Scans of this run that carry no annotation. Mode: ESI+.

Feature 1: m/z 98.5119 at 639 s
**Minor (0-5%)** 77.996 88.020 88.997 95.010 96.032 96.045 96.083
**Moderate (5-25%)** 97.012
**Major (25-100%)** 87.004 96.008

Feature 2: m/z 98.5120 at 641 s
**Moderate (5-25%)** 78.002 86.008 90.946
**Major (25-100%)** 87.003 96.010

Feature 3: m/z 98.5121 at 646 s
**Moderate (5-25%)** 90.945 95.013
**Major (25-100%)** 87.004 96.008

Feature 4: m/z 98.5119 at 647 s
**Moderate (5-25%)** 90.936 95.012 96.011 96.106
**Major (25-100%)** 87.003

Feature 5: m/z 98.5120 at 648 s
**Minor (0-5%)** 88.025
**Moderate (5-25%)** 77.998 88.004
**Major (25-100%)** 87.004 96.009

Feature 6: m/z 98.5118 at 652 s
**Moderate (5-25%)** 77.998 82.027 90.946
**Major (25-100%)** 87.004 96.010

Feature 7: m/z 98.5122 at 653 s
**Moderate (5-25%)** 88.003
**Major (25-100%)** 87.005 96.009

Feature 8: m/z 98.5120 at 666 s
**Major (25-100%)** 87.003 96.010

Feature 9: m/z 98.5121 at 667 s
**Minor (0-5%)** 86.006
**Moderate (5-25%)** 88.001 89.055 95.011
**Major (25-100%)** 87.005 96.009

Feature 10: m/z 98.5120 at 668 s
**Moderate (5-25%)** 88.006 95.014 96.008
**Major (25-100%)** 87.005

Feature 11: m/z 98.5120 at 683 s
**Moderate (5-25%)** 77.999
**Major (25-100%)** 87.004 96.009

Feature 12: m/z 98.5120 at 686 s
**Minor (0-5%)** 96.058
**Moderate (5-25%)** 77.999 80.970 97.010
**Major (25-100%)** 87.003 96.009

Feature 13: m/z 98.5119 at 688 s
**Moderate (5-25%)** 77.999 90.948 96.989 97.008
**Major (25-100%)** 87.004 96.008

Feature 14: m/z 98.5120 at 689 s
**Moderate (5-25%)** 97.006
**Major (25-100%)** 87.003 96.009

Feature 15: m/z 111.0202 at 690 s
**Minor (0-5%)** 99.011 106.013
**Moderate (5-25%)** 77.999 79.000 88.005 95.987 97.010 107.015
**Major (25-100%)** 87.004 96.009

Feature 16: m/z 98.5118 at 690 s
**Minor (0-5%)** 88.091
**Moderate (5-25%)** 78.001 87.998
**Major (25-100%)** 87.006 96.009

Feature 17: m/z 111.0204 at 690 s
**Moderate (5-25%)** 77.998 88.005 98.006 105.015 107.015 108.958
**Major (25-100%)** 87.005 96.008 97.010 106.017

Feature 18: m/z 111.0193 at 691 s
**Minor (0-5%)** 79.000 90.947
**Moderate (5-25%)** 88.003 89.001 98.007 99.012 106.014
**Major (25-100%)** 87.004 96.009 97.009

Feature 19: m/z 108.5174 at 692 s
**Moderate (5-25%)** 85.008 86.004 94.012 95.012 98.015 99.015 106.014
**Major (25-100%)** 78.002 87.005 96.009

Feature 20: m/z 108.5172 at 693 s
**Moderate (5-25%)** 76.998 86.008 95.010 97.012 99.018 99.951 105.012 106.037
**Major (25-100%)** 87.004 96.009

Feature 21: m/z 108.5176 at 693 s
**Minor (0-5%)** 96.083
**Moderate (5-25%)** 95.012 95.978 105.012 106.015
**Major (25-100%)** 77.998 87.004 96.008

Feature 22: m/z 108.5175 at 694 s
**Moderate (5-25%)** 78.002 80.043 89.940 95.018
**Major (25-100%)** 87.004 96.009

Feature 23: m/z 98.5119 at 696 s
**Moderate (5-25%)** 97.011
**Major (25-100%)** 87.002 96.010

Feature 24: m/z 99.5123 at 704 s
**Moderate (5-25%)** 84.044 95.976 98.007
**Major (25-100%)** 87.007 88.004 96.012 97.011

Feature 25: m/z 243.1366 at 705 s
**Moderate (5-25%)** 85.100 114.953 120.079 127.078 133.973 154.079 161.100 179.975 221.070
**Major (25-100%)** 243.136

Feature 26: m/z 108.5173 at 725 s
**Moderate (5-25%)** 89.002
**Major (25-100%)** 84.004 87.005 88.004 90.000 97.009 98.014 106.006

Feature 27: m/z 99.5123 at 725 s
**Minor (0-5%)** 92.951 96.010 96.106 97.979
**Moderate (5-25%)** 79.000 88.005
**Major (25-100%)** 97.010

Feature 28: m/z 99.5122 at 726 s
**Minor (0-5%)** 74.937 78.999 90.948 96.011
**Moderate (5-25%)** 87.009 98.009
**Major (25-100%)** 88.004 97.010

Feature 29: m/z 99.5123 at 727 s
**Minor (0-5%)** 87.005 96.011 97.915
**Moderate (5-25%)** 88.003 98.007
**Major (25-100%)** 97.010

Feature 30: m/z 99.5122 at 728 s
**Minor (0-5%)** 74.936 82.063 87.001 88.024 92.947
**Moderate (5-25%)** 79.000 95.967 98.007
**Major (25-100%)** 88.005 97.010

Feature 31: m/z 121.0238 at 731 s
**Moderate (5-25%)** 78.981 81.044 88.005 101.033 105.044 106.015 108.956 113.952 114.978
**Major (25-100%)** 105.069

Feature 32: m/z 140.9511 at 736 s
**Minor (0-5%)** 82.024 98.984 99.980 114.085 130.020
**Moderate (5-25%)** 99.064 118.943 128.950 131.925
**Major (25-100%)** 140.950

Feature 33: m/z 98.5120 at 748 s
**Minor (0-5%)** 96.134
**Moderate (5-25%)** 84.001 86.006 95.011
**Major (25-100%)** 87.005 96.008

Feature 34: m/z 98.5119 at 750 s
**Minor (0-5%)** 88.015
**Moderate (5-25%)** 77.997 79.019 86.012 90.949
**Major (25-100%)** 87.004 96.009

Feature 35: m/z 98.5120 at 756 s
**Minor (0-5%)** 77.997 81.937 86.006 87.070 89.965 97.009
**Moderate (5-25%)** 88.008 95.012
**Major (25-100%)** 87.004 96.010

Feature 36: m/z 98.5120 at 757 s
**Minor (0-5%)** 77.003 79.017 82.996 86.008 88.004 90.949 95.012
**Moderate (5-25%)** 77.999
**Major (25-100%)** 87.004 96.008

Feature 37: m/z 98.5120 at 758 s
**Minor (0-5%)** 86.007 86.904 87.064 91.078 95.011 97.011
**Moderate (5-25%)** 77.999 90.945
**Major (25-100%)** 87.004 96.010

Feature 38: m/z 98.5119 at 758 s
**Minor (0-5%)** 77.998 88.023 88.954 95.014 96.084
**Moderate (5-25%)** 86.005 90.946
**Major (25-100%)** 87.004 96.009

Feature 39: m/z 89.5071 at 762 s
**Minor (0-5%)** 84.002 86.006 88.004
**Moderate (5-25%)** 77.998
**Major (25-100%)** 87.005

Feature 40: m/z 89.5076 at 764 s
**Minor (0-5%)** 78.000 88.004
**Major (25-100%)** 87.004

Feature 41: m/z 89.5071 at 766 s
**Minor (0-5%)** 77.999 79.016 82.978 83.999 86.982
**Moderate (5-25%)** 86.006
**Major (25-100%)** 87.004

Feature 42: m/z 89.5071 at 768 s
**Minor (0-5%)** 77.938 86.979 87.040
**Moderate (5-25%)** 77.999 86.005
**Major (25-100%)** 87.004

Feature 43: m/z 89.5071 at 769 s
**Minor (0-5%)** 77.000 77.999 81.941 84.003 86.970
**Major (25-100%)** 87.004

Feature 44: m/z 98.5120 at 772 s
**Minor (0-5%)** 96.125
**Moderate (5-25%)** 81.891 86.008 90.946 95.012 97.009
**Major (25-100%)** 87.005 96.009

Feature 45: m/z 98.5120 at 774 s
**Minor (0-5%)** 95.012
**Moderate (5-25%)** 77.998 82.998 88.004 90.941 97.011
**Major (25-100%)** 87.005 96.009

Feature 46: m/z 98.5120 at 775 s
**Minor (0-5%)** 95.006
**Moderate (5-25%)** 78.000 86.005 87.945 97.009
**Major (25-100%)** 87.004 96.010

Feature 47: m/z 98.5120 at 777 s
**Minor (0-5%)** 88.005
**Moderate (5-25%)** 77.995 90.947
**Major (25-100%)** 87.004 96.008

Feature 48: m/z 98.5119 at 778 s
**Moderate (5-25%)** 78.001 78.022 80.969 86.005 87.112 88.006 88.024 95.009
**Major (25-100%)** 87.004 96.009

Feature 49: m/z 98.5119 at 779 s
**Moderate (5-25%)** 78.001 86.006 90.949
**Major (25-100%)** 87.003 96.010

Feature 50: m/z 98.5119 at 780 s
**Moderate (5-25%)** 80.974 88.005 90.947 94.960 97.009
**Major (25-100%)** 87.004 96.010

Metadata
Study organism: Escherichia coli
Acquired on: maXis 4G
Sample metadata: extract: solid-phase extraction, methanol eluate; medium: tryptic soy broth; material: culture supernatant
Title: AMG Bloom Attack
Tags: bacteria, cultures, bloom
